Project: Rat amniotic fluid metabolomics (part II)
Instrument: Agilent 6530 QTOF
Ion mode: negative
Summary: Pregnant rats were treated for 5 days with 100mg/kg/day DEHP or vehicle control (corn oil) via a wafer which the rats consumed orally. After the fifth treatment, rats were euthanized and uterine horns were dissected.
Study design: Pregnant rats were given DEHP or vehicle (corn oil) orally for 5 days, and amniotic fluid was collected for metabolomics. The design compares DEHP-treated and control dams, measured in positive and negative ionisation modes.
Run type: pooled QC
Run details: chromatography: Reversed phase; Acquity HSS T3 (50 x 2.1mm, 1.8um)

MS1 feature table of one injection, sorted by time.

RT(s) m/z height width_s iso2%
71 393.070 1.2e3 4 -
72 310.970 1.3e3 6 -
72 270.967 1.1e3 5 -
72 187.046 1.0e3 8 -
72 71.015 1.1e3 4 -
73 131.050 1.8e3 5 -
73 293.070 1.8e3 6 -
73 198.038 1.1e3 4 -
73 226.919 1.0e3 12 -
73 88.041 1.5e3 5 -
73 165.039 1.4e3 3 -
73 441.947 1.1e3 10 -
74 350.108 3.4e3 7 -
74 174.959 3.1e3 7 -
74 404.129 3.1e3 4 -
74 159.029 1.7e3 11 -
74 435.936 9.3e2 5 -
75 379.958 2.0e3 10 -
75 297.981 1.3e3 8 -
75 174.076 1.2e3 5 -
75 412.028 1.2e3 4 -
75 354.060 1.1e3 5 -
75 221.008 9.7e2 9 -
75 155.014 4.1e3 7 -
75 316.040 2.8e3 15 -
75 295.983 1.7e3 11 -
75 360.064 1.5e3 6 -
75 463.122 1.5e3 5 -
75 293.076 1.3e3 4 -
76 310.024 3.0e3 9 -
76 249.056 2.3e3 16 -
76 165.036 1.7e3 7 -
76 419.967 1.6e3 10 -
76 361.987 1.5e3 8 -
76 495.133 1.2e3 9 -
76 357.975 3.2e3 10 -
76 242.061 2.1e3 6 -
76 497.058 1.5e3 6 -
76 378.022 1.1e3 7 -
76 463.930 1.1e3 9 -
77 276.064 3.2e3 7 -
77 360.127 3.2e3 6 -
77 359.972 1.6e3 7 -
77 111.017 1.5e3 28 -
77 218.040 4.1e3 6 -
77 405.106 3.5e3 4 -
77 525.054 3.0e3 6 -
77 306.094 2.6e3 4 -
77 580.162 2.4e3 4 -
77 519.042 2.4e3 6 -
77 445.092 2.2e3 5 -
77 435.065 2.0e3 6 -
77 448.155 1.7e3 5 -
77 644.137 1.5e3 5 41
77 451.108 1.4e3 6 -
77 638.120 1.4e3 5 51
77 722.093 1.4e3 5 -
77 451.035 1.3e3 5 -
77 302.031 1.2e3 3 -
77 199.069 1.1e3 7 -
77 583.012 9.9e2 7 -
77 324.991 9.7e2 5 -
78 320.074 4.4e3 4 -
78 236.968 3.0e3 5 -
78 321.997 1.6e3 15 -
78 399.097 1.5e3 4 -
78 99.008 1.4e3 4 -
78 175.021 1.3e3 4 -
78 192.025 1.2e3 11 -
78 236.054 9.5e2 6 -
78 374.091 9.4e2 3 -
78 185.006 2.2e3 5 -
78 306.091 2.1e3 5 -
78 176.974 1.0e3 5 -
79 379.098 2.2e3 9 -
79 281.184 1.5e3 9 -
79 140.986 1.5e3 22 -
80 341.031 4.5e3 6 -
80 205.032 1.2e3 6 -
80 434.141 1.1e3 4 -
80 216.909 4.0e3 29 -
80 391.134 3.0e3 5 -
80 311.048 1.4e3 3 -
80 197.019 1.0e3 3 -
81 208.972 3.1e3 9 -
81 357.055 1.9e3 4 -
81 374.156 3.6e3 4 -
81 375.158 1.5e3 6 -
81 226.920 9.3e2 7 -
82 320.062 3.2e3 5 -
82 302.053 1.8e3 3 -
82 342.041 1.6e3 5 -
82 347.107 2.0e3 6 -
82 162.998 2.0e3 5 -
83 240.059 2.5e3 7 -
83 238.046 2.0e3 3 -
83 214.075 1.1e3 7 -
83 148.059 1.0e3 4 -
83 229.068 4.7e3 3 -
83 194.927 2.7e3 19 -
